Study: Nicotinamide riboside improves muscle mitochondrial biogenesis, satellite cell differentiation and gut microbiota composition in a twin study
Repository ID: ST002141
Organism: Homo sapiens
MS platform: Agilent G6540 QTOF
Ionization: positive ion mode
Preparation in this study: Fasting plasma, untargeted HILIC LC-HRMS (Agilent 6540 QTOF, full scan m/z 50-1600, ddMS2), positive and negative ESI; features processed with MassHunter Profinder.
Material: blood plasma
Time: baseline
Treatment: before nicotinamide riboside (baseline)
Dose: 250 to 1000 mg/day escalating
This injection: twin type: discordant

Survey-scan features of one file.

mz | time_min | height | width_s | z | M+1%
503.961 | 8.39 | 7.0e2 | 4 | - | -
462.933 | 8.39 | 4.2e2 | 3 | - | -
378.981 | 8.40 | 1.5e3 | 2 | - | -
384.401 | 8.40 | 7.6e2 | 12 | - | -
226.181 | 8.40 | 5.4e2 | 4 | - | -
212.143 | 8.40 | 5.0e2 | 8 | - | -
242.222 | 8.40 | 4.1e2 | 10 | - | -
308.295 | 8.40 | 3.7e2 | 3 | - | -
325.198 | 8.41 | 5.5e2 | 7 | - | -
103.050 | 8.41 | 4.2e2 | 6 | - | -
658.509 | 8.41 | 3.8e2 | 31 | - | -
272.234 | 8.42 | 3.9e2 | 9 | - | -
336.323 | 8.43 | 6.8e2 | 13 | - | -
124.038 | 8.43 | 5.1e2 | 4 | - | -
220.935 | 8.43 | 4.7e2 | 5 | - | -
218.982 | 8.44 | 9.7e2 | 7 | - | -
261.961 | 8.44 | 4.4e2 | 12 | - | -
239.082 | 8.44 | 4.2e2 | 18 | - | -
105.954 | 8.45 | 1.5e3 | 32 | - | -
132.102 | 8.46 | 1.0e3 | 5 | - | -
149.023 | 8.46 | 9.1e2 | 14 | - | -
208.134 | 8.47 | 7.6e2 | 8 | - | -
565.566 | 8.47 | 4.8e2 | 21 | - | -
340.350 | 8.48 | 5.4e2 | 18 | - | -
439.383 | 8.49 | 6.7e2 | 10 | - | -
336.320 | 8.49 | 6.1e2 | 4 | - | -
273.253 | 8.49 | 3.9e2 | 7 | - | -
199.128 | 8.50 | 6.5e2 | 4 | - | -
171.149 | 8.50 | 5.2e2 | 4 | - | -
385.346 | 8.51 | 4.0e2 | 7 | - | -
214.180 | 8.52 | 4.0e2 | 11 | - | -
227.177 | 8.53 | 6.6e2 | 20 | - | -
255.945 | 8.54 | 9.4e2 | 7 | - | -
350.326 | 8.54 | 8.6e2 | 27 | - | -
308.293 | 8.54 | 4.6e2 | 5 | - | -
395.355 | 8.54 | 4.2e2 | 18 | - | -
244.191 | 8.56 | 9.7e2 | 15 | - | -
195.184 | 8.56 | 6.4e2 | 3 | - | -
211.002 | 8.56 | 5.5e2 | 24 | - | -
123.055 | 8.56 | 3.8e2 | 7 | - | -
336.324 | 8.57 | 7.2e2 | 6 | - | -
172.956 | 8.57 | 4.7e2 | 12 | - | -
103.050 | 8.57 | 4.2e2 | 2 | - | -
129.102 | 8.58 | 6.9e2 | 8 | - | -
199.131 | 8.58 | 6.0e2 | 6 | - | -
537.531 | 8.60 | 5.5e2 | 4 | - | -
165.112 | 8.60 | 5.3e2 | 14 | - | -
483.408 | 8.60 | 4.2e2 | 10 | - | -
203.064 | 8.61 | 4.4e2 | 17 | - | -
275.931 | 8.62 | 5.6e2 | 16 | - | -
437.346 | 8.63 | 8.0e2 | 14 | - | -
226.159 | 8.63 | 6.6e2 | 18 | - | -
229.199 | 8.64 | 6.1e2 | 7 | - | -
364.341 | 8.64 | 5.9e2 | 16 | - | -
162.126 | 8.64 | 4.3e2 | 6 | - | -
142.097 | 8.65 | 8.0e2 | 25 | - | -
512.416 | 8.65 | 6.9e2 | 18 | 1 | 28
239.149 | 8.65 | 4.8e2 | 13 | - | -
104.071 | 8.66 | 8.6e2 | 10 | - | -
123.084 | 8.66 | 7.5e2 | 6 | - | -
212.142 | 8.66 | 4.0e2 | 5 | - | -
276.196 | 8.67 | 1.0e3 | 10 | - | -
316.321 | 8.68 | 4.4e2 | 18 | - | -
322.285 | 8.69 | 6.1e2 | 5 | - | -
136.931 | 8.69 | 4.8e2 | 14 | - | -
707.489 | 8.69 | 4.1e2 | 32 | - | -
413.265 | 8.71 | 4.6e2 | 9 | - | -
565.569 | 8.71 | 3.9e2 | 21 | - | -
378.324 | 8.71 | 3.8e2 | 6 | - | -
408.367 | 8.74 | 6.8e2 | 18 | - | -
325.200 | 8.76 | 4.0e2 | 29 | - | -
225.131 | 8.77 | 6.2e2 | 24 | - | -
168.123 | 8.77 | 6.1e2 | 9 | - | -
208.133 | 8.78 | 5.9e2 | 6 | - | -
222.114 | 8.79 | 1.1e3 | 9 | - | -
237.232 | 8.79 | 6.2e2 | 32 | - | -
119.090 | 8.81 | 1.3e3 | 5 | - | -
103.050 | 8.84 | 5.3e2 | 12 | - | -
123.086 | 8.85 | 7.2e2 | 11 | - | -
395.354 | 8.85 | 4.5e2 | 4 | - | -
377.326 | 8.85 | 4.1e2 | 13 | - | -
112.039 | 8.86 | 7.7e2 | 4 | - | -
322.285 | 8.86 | 5.9e2 | 4 | - | -
226.178 | 8.86 | 5.3e2 | 7 | - | -
129.102 | 8.87 | 9.0e2 | 5 | - | -
123.056 | 8.87 | 6.2e2 | 17 | - | -
527.434 | 8.87 | 5.1e2 | 32 | - | -
227.173 | 8.88 | 6.9e2 | 8 | - | -
556.438 | 8.88 | 5.0e2 | 10 | - | -
203.065 | 8.88 | 5.0e2 | 4 | - | -
165.111 | 8.88 | 4.4e2 | 9 | - | -
239.082 | 8.88 | 4.4e2 | 15 | - | -
123.084 | 8.89 | 9.4e2 | 6 | - | -
145.076 | 8.89 | 6.9e2 | 5 | - | -
393.291 | 8.89 | 5.3e2 | 18 | - | -
111.055 | 8.89 | 4.6e2 | 13 | - | -
308.296 | 8.89 | 4.4e2 | 13 | - | -
227.157 | 8.89 | 3.9e2 | 6 | - | -
150.112 | 8.90 | 3.7e2 | 11 | - | -
137.070 | 8.92 | 5.3e2 | 9 | - | -
136.930 | 8.94 | 6.6e2 | 8 | - | -
263.088 | 8.95 | 3.9e2 | 4 | - | -
272.232 | 8.96 | 6.0e2 | 18 | - | -
210.161 | 8.96 | 4.7e2 | 7 | - | -
395.358 | 8.96 | 4.4e2 | 7 | - | -
350.328 | 8.97 | 6.4e2 | 4 | - | -
237.232 | 8.97 | 5.0e2 | 7 | - | -
203.065 | 8.98 | 4.9e2 | 6 | - | -
229.198 | 8.98 | 3.8e2 | 6 | - | -
429.401 | 9.00 | 3.8e2 | 12 | - | -
226.159 | 9.01 | 6.6e2 | 9 | - | -
336.324 | 9.01 | 6.6e2 | 9 | - | -
366.370 | 9.02 | 4.7e2 | 4 | - | -
364.339 | 9.02 | 4.1e2 | 8 | - | -
211.003 | 9.02 | 4.0e2 | 20 | - | -
312.362 | 9.03 | 4.9e2 | 9 | - | -
323.930 | 9.04 | 4.4e2 | 7 | - | -
275.935 | 9.05 | 4.0e2 | 4 | - | -
199.133 | 9.06 | 8.5e2 | 6 | - | -
193.929 | 9.06 | 4.2e2 | 11 | - | -
161.072 | 9.08 | 3.9e2 | 4 | - | -
208.133 | 9.09 | 5.3e2 | 11 | - | -
147.055 | 9.09 | 3.8e2 | 6 | - | -
600.472 | 9.11 | 4.5e2 | 7 | - | -
439.381 | 9.11 | 4.4e2 | 28 | - | -
263.086 | 9.12 | 3.9e2 | 8 | - | -
141.958 | 9.13 | 9.3e2 | 11 | - | -
137.070 | 9.13 | 4.8e2 | 8 | - | -
398.375 | 9.13 | 4.2e2 | 8 | - | -
84.959 | 9.13 | 4.0e2 | 20 | - | -
203.063 | 9.14 | 8.4e2 | 9 | - | -
364.343 | 9.14 | 4.3e2 | 15 | - | -
157.170 | 9.15 | 6.1e2 | 23 | - | -
413.267 | 9.15 | 4.3e2 | 20 | - | -
229.199 | 9.16 | 5.4e2 | 28 | - | -
584.474 | 9.16 | 4.9e2 | 4 | - | -
193.142 | 9.17 | 8.0e2 | 8 | - | -
152.118 | 9.17 | 7.8e2 | 5 | - | -
143.118 | 9.17 | 7.7e2 | 10 | - | -
237.232 | 9.17 | 5.1e2 | 17 | - | -
234.956 | 9.17 | 3.8e2 | 2 | - | -
664.456 | 9.18 | 8.3e2 | 73 | 1 | 44
90.935 | 9.18 | 5.2e2 | 20 | - | -
172.956 | 9.18 | 4.8e2 | 15 | - | -
166.123 | 9.18 | 3.8e2 | 7 | - | -
178.122 | 9.18 | 3.7e2 | 7 | - | -
395.169 | 9.19 | 5.2e2 | 2 | - | -
199.131 | 9.19 | 5.2e2 | 15 | - | -
340.350 | 9.19 | 5.1e2 | 27 | - | -
556.442 | 9.20 | 5.5e2 | 21 | - | -
239.148 | 9.20 | 4.8e2 | 10 | - | -
439.383 | 9.20 | 4.3e2 | 6 | - | -
193.973 | 9.21 | 5.6e2 | 7 | - | -
227.174 | 9.21 | 5.6e2 | 17 | - | -
239.083 | 9.21 | 4.6e2 | 12 | - | -
211.090 | 9.21 | 4.1e2 | 6 | - | -
372.348 | 9.21 | 4.1e2 | 5 | - | -
496.422 | 9.22 | 5.2e2 | 7 | - | -
62.929 | 9.22 | 3.8e2 | 6 | - | -
408.367 | 9.23 | 7.4e2 | 2 | - | -
266.222 | 9.23 | 5.6e2 | 7 | - | -
325.201 | 9.23 | 4.4e2 | 6 | - | -
279.158 | 9.24 | 5.7e2 | 20 | - | -
428.341 | 9.25 | 4.7e2 | 8 | - | -
226.183 | 9.25 | 4.0e2 | 4 | - | -
284.297 | 9.26 | 4.8e2 | 9 | - | -
483.405 | 9.26 | 4.1e2 | 12 | - | -
132.102 | 9.28 | 9.9e2 | 4 | - | -
123.056 | 9.28 | 6.1e2 | 6 | - | -
571.461 | 9.28 | 4.0e2 | 4 | - | -
679.509 | 9.28 | 3.7e2 | 6 | - | -
428.338 | 9.29 | 5.1e2 | 23 | - | -
196.122 | 9.29 | 4.6e2 | 3 | - | -
124.040 | 9.30 | 6.5e2 | 3 | - | -
358.368 | 9.31 | 5.0e2 | 6 | - | -
225.135 | 9.34 | 4.8e2 | 6 | - | -
226.180 | 9.35 | 4.8e2 | 5 | - | -
709.513 | 9.35 | 4.1e2 | 9 | - | -
235.093 | 9.36 | 7.7e2 | 12 | - | -
336.325 | 9.36 | 5.9e2 | 22 | - | -
565.565 | 9.36 | 5.1e2 | 7 | - | -
658.511 | 9.37 | 3.8e2 | 7 | - | -
123.084 | 9.38 | 7.6e2 | 13 | - | -
284.293 | 9.38 | 5.7e2 | 17 | - | -
226.158 | 9.38 | 5.4e2 | 13 | - | -
177.957 | 9.38 | 4.9e2 | 25 | - | -
364.339 | 9.38 | 4.2e2 | 9 | - | -
157.133 | 9.38 | 3.8e2 | 14 | - | -
437.345 | 9.39 | 8.2e2 | 29 | - | -
114.065 | 9.39 | 4.2e2 | 5 | - | -
239.151 | 9.39 | 3.8e2 | 7 | - | -
199.144 | 9.40 | 4.5e2 | 4 | - | -
218.983 | 9.41 | 7.6e2 | 6 | - | -
408.368 | 9.41 | 4.5e2 | 16 | - | -
316.319 | 9.41 | 4.3e2 | 8 | - | -
527.434 | 9.41 | 4.0e2 | 16 | - | -
139.049 | 9.42 | 4.7e2 | 9 | - | -
103.050 | 9.43 | 4.3e2 | 9 | - | -
272.232 | 9.43 | 3.9e2 | 9 | - | -
565.569 | 9.43 | 3.9e2 | 7 | - | -
212.148 | 9.44 | 4.6e2 | 5 | - | -
261.935 | 9.44 | 4.2e2 | 2 | - | -
340.351 | 9.45 | 5.1e2 | 24 | - | -
211.087 | 9.45 | 4.2e2 | 9 | - | -
239.081 | 9.45 | 4.0e2 | 7 | - | -
708.510 | 9.48 | 5.9e2 | 38 | - | -
199.132 | 9.48 | 5.5e2 | 9 | - | -
350.327 | 9.49 | 7.0e2 | 9 | - | -
538.537 | 9.50 | 4.2e2 | 16 | - | -
496.421 | 9.50 | 4.0e2 | 16 | - | -
193.973 | 9.51 | 4.4e2 | 21 | - | -
90.935 | 9.51 | 3.8e2 | 20 | - | -
235.094 | 9.52 | 6.4e2 | 6 | - | -
273.253 | 9.52 | 5.7e2 | 23 | - | -
424.363 | 9.52 | 5.5e2 | 7 | - | -
243.287 | 9.52 | 4.3e2 | 13 | - | -
540.448 | 9.52 | 4.1e2 | 10 | - | -
294.205 | 9.52 | 4.0e2 | 6 | - | -
195.186 | 9.53 | 7.9e2 | 8 | - | -
419.317 | 9.53 | 3.8e2 | 15 | - | -
137.070 | 9.54 | 8.0e2 | 6 | - | -
237.233 | 9.54 | 5.1e2 | 10 | - | -
336.323 | 9.56 | 7.5e2 | 18 | - | -
291.908 | 9.56 | 6.0e2 | 7 | - | -
139.049 | 9.56 | 5.3e2 | 16 | - | -
350.324 | 9.56 | 4.7e2 | 10 | - | -
239.148 | 9.56 | 4.7e2 | 7 | - | -
111.056 | 9.58 | 7.0e2 | 3 | - | -
136.932 | 9.58 | 4.1e2 | 9 | - | -
413.267 | 9.59 | 5.1e2 | 7 | - | -
152.947 | 9.59 | 4.1e2 | 6 | - | -
279.158 | 9.60 | 5.3e2 | 10 | - | -
316.321 | 9.60 | 5.1e2 | 16 | - | -
226.159 | 9.61 | 5.8e2 | 16 | - | -
212.144 | 9.62 | 5.8e2 | 13 | - | -
239.081 | 9.63 | 4.9e2 | 10 | - | -
244.192 | 9.64 | 8.0e2 | 13 | - | -
193.930 | 9.64 | 4.6e2 | 21 | - | -
181.169 | 9.64 | 3.8e2 | 15 | - | -
167.012 | 9.66 | 1.3e3 | 7 | - | -
482.405 | 9.66 | 1.0e3 | 29 | - | -
291.906 | 9.66 | 6.4e2 | 4 | - | -
146.080 | 9.66 | 4.8e2 | 4 | - | -
322.285 | 9.67 | 6.6e2 | 33 | - | -
708.504 | 9.67 | 5.2e2 | 4 | - | -
239.147 | 9.68 | 4.7e2 | 8 | - | -
393.288 | 9.68 | 4.5e2 | 8 | - | -
143.117 | 9.69 | 6.0e2 | 9 | - | -
229.199 | 9.69 | 5.1e2 | 10 | - | -
339.906 | 9.69 | 3.8e2 | 7 | - | -
364.341 | 9.70 | 5.3e2 | 6 | - | -
157.170 | 9.70 | 4.9e2 | 7 | - | -
193.143 | 9.71 | 9.1e2 | 10 | - | -
325.201 | 9.71 | 5.0e2 | 6 | - | -
565.566 | 9.71 | 4.5e2 | 24 | - | -
372.348 | 9.71 | 4.0e2 | 16 | - | -
122.052 | 9.72 | 8.5e2 | 5 | - | -
496.418 | 9.72 | 6.0e2 | 13 | - | -
235.093 | 9.72 | 4.1e2 | 6 | - | -
223.155 | 9.72 | 3.8e2 | 10 | - | -
226.125 | 9.72 | 3.8e2 | 6 | - | -
408.364 | 9.73 | 5.5e2 | 6 | - | -
483.409 | 9.73 | 5.0e2 | 19 | - | -
227.175 | 9.74 | 6.3e2 | 10 | - | -
244.189 | 9.75 | 7.9e2 | 4 | - | -
225.131 | 9.75 | 6.0e2 | 15 | - | -
366.372 | 9.76 | 4.3e2 | 27 | - | -
234.956 | 9.76 | 4.1e2 | 13 | - | -
614.484 | 9.77 | 5.4e2 | 31 | - | -
150.112 | 9.77 | 4.3e2 | 13 | - | -
181.171 | 9.77 | 3.7e2 | 5 | - | -
336.326 | 9.79 | 6.3e2 | 13 | - | -
540.446 | 9.79 | 4.5e2 | 37 | - | -
380.337 | 9.79 | 4.4e2 | 25 | - | -
112.039 | 9.80 | 8.0e2 | 9 | - | -
316.323 | 9.80 | 4.9e2 | 7 | - | -
237.231 | 9.80 | 4.4e2 | 9 | - | -
137.071 | 9.81 | 7.1e2 | 6 | - | -
214.253 | 9.82 | 3.8e2 | 10 | - | -
272.231 | 9.83 | 3.7e2 | 10 | - | -
123.085 | 9.84 | 6.6e2 | 20 | - | -
395.167 | 9.85 | 4.5e2 | 2 | - | -
394.352 | 9.86 | 1.0e3 | 12 | - | -
614.490 | 9.86 | 4.3e2 | 6 | - | -
244.192 | 9.88 | 8.2e2 | 29 | - | -
225.131 | 9.88 | 5.5e2 | 4 | - | -
364.342 | 9.88 | 4.2e2 | 14 | - | -
419.316 | 9.88 | 4.1e2 | 11 | - | -
393.289 | 9.88 | 3.8e2 | 8 | - | -
227.175 | 9.89 | 8.1e2 | 9 | - | -
556.442 | 9.89 | 5.3e2 | 40 | - | -
312.362 | 9.89 | 4.5e2 | 19 | - | -
251.183 | 9.90 | 4.3e2 | 6 | - | -
279.159 | 9.91 | 5.9e2 | 29 | - | -
325.199 | 9.91 | 4.4e2 | 5 | - | -
111.055 | 9.91 | 4.0e2 | 7 | - | -
193.142 | 9.94 | 1.2e3 | 8 | - | -
496.420 | 9.94 | 5.2e2 | 40 | - | -
226.159 | 9.95 | 5.4e2 | 6 | - | -
408.366 | 9.95 | 4.2e2 | 10 | - | -
234.999 | 9.96 | 5.4e2 | 4 | - | -
281.199 | 9.96 | 4.3e2 | 8 | - | -
177.958 | 9.96 | 4.0e2 | 6 | - | -
284.295 | 9.98 | 5.0e2 | 9 | - | -
266.222 | 9.98 | 4.2e2 | 17 | - | -
89.059 | 9.98 | 3.9e2 | 3 | - | -
136.931 | 9.99 | 4.7e2 | 4 | - | -
358.368 | 9.99 | 4.4e2 | 20 | - | -
223.991 | 10.00 | 3.9e2 | 4 | - | -
148.111 | 10.00 | 3.8e2 | 7 | - | -
229.199 | 10.01 | 4.5e2 | 4 | - | -
350.327 | 10.03 | 6.2e2 | 27 | - | -
709.511 | 10.03 | 4.4e2 | 12 | - | -
614.485 | 10.05 | 4.8e2 | 29 | - | -
193.929 | 10.05 | 4.6e2 | 3 | - | -
141.958 | 10.08 | 9.3e2 | 20 | - | -
275.933 | 10.08 | 4.5e2 | 5 | - | -
385.350 | 10.08 | 4.0e2 | 7 | - | -
239.083 | 10.09 | 6.2e2 | 16 | - | -
226.160 | 10.11 | 6.4e2 | 9 | - | -
428.335 | 10.11 | 6.3e2 | 6 | - | -
123.084 | 10.11 | 5.1e2 | 2 | - | -
394.165 | 10.12 | 1.3e3 | 43 | - | -
422.328 | 10.13 | 5.5e2 | 7 | - | -
226.178 | 10.13 | 4.6e2 | 4 | - | -
209.136 | 10.14 | 5.2e2 | 10 | - | -
468.387 | 10.15 | 4.6e2 | 10 | - | -
393.292 | 10.15 | 4.5e2 | 17 | - | -
124.039 | 10.15 | 4.4e2 | 9 | - | -
325.202 | 10.16 | 4.6e2 | 12 | - | -
182.139 | 10.16 | 4.1e2 | 4 | - | -
256.175 | 10.16 | 4.0e2 | 15 | - | -
149.023 | 10.17 | 9.9e2 | 12 | - | -
310.310 | 10.18 | 5.5e2 | 15 | - | -
114.091 | 10.18 | 4.8e2 | 15 | - | -
243.288 | 10.18 | 4.1e2 | 15 | - | -
90.935 | 10.19 | 3.7e2 | 13 | - | -
234.999 | 10.21 | 5.8e2 | 9 | - | -
424.357 | 10.22 | 4.0e2 | 6 | - | -
369.384 | 10.23 | 4.2e2 | 19 | - | -
218.982 | 10.23 | 3.8e2 | 5 | - | -
148.096 | 10.23 | 3.7e2 | 9 | - | -
123.085 | 10.24 | 5.8e2 | 26 | - | -
709.514 | 10.24 | 4.9e2 | 6 | - | -
214.254 | 10.24 | 4.2e2 | 10 | - | -
209.140 | 10.25 | 8.5e2 | 5 | - | -
322.289 | 10.25 | 5.7e2 | 7 | - | -
243.289 | 10.25 | 5.2e2 | 4 | - | -
924.009 | 10.25 | 4.2e2 | 9 | - | -
312.361 | 10.26 | 5.2e2 | 4 | - | -
155.082 | 10.26 | 4.3e2 | 6 | - | -
104.070 | 10.27 | 9.3e2 | 3 | - | -
526.435 | 10.27 | 7.9e2 | 7 | - | -
89.060 | 10.27 | 5.7e2 | 10 | - | -
193.929 | 10.27 | 4.5e2 | 23 | - | -
211.088 | 10.27 | 4.2e2 | 7 | - | -
239.081 | 10.28 | 5.6e2 | 9 | - | -
310.309 | 10.28 | 4.7e2 | 10 | - | -
340.348 | 10.28 | 4.5e2 | 5 | - | -
103.050 | 10.29 | 7.1e2 | 3 | - | -
384.405 | 10.30 | 1.2e3 | 9 | - | -
172.957 | 10.30 | 5.7e2 | 8 | - | -
279.158 | 10.30 | 4.7e2 | 9 | - | -
538.539 | 10.31 | 4.0e2 | 10 | - | -
165.112 | 10.32 | 8.1e2 | 41 | - | -
395.168 | 10.32 | 4.7e2 | 20 | - | -
325.202 | 10.32 | 4.1e2 | 5 | - | -
110.061 | 10.34 | 5.0e2 | 5 | - | -
235.000 | 10.34 | 3.9e2 | 9 | - | -
419.315 | 10.35 | 5.1e2 | 6 | - | -
124.039 | 10.35 | 4.5e2 | 5 | - | -
177.957 | 10.36 | 4.7e2 | 3 | - | -
225.132 | 10.37 | 7.1e2 | 29 | - | -
166.122 | 10.37 | 4.2e2 | 26 | - | -
234.959 | 10.37 | 3.8e2 | 2 | - | -
316.321 | 10.38 | 4.0e2 | 12 | - | -
182.985 | 10.39 | 1.2e3 | 6 | - | -
272.234 | 10.39 | 4.8e2 | 17 | - | -
119.089 | 10.40 | 1.2e3 | 29 | - | -
139.123 | 10.40 | 8.2e2 | 5 | - | -
218.984 | 10.40 | 4.0e2 | 7 | - | -
172.958 | 10.40 | 4.0e2 | 5 | - | -
279.162 | 10.41 | 4.7e2 | 4 | - | -
340.351 | 10.41 | 4.6e2 | 21 | - | -
435.322 | 10.42 | 1.2e3 | 11 | - | -
148.111 | 10.42 | 3.8e2 | 19 | - | -
556.442 | 10.43 | 4.1e2 | 14 | - | -
237.232 | 10.44 | 6.3e2 | 6 | - | -
114.092 | 10.44 | 4.9e2 | 12 | - | -
129.102 | 10.45 | 5.7e2 | 38 | - | -
291.905 | 10.45 | 3.9e2 | 7 | - | -
199.133 | 10.46 | 5.7e2 | 5 | - | -
182.139 | 10.46 | 4.2e2 | 18 | - | -
336.324 | 10.48 | 7.5e2 | 43 | - | -
419.314 | 10.48 | 4.2e2 | 11 | - | -
251.185 | 10.49 | 1.1e3 | 7 | - | -
428.340 | 10.49 | 4.7e2 | 7 | - | -
173.074 | 10.49 | 3.9e2 | 9 | - | -
676.678 | 10.49 | 3.9e2 | 7 | - | -
240.182 | 10.49 | 3.8e2 | 4 | - | -
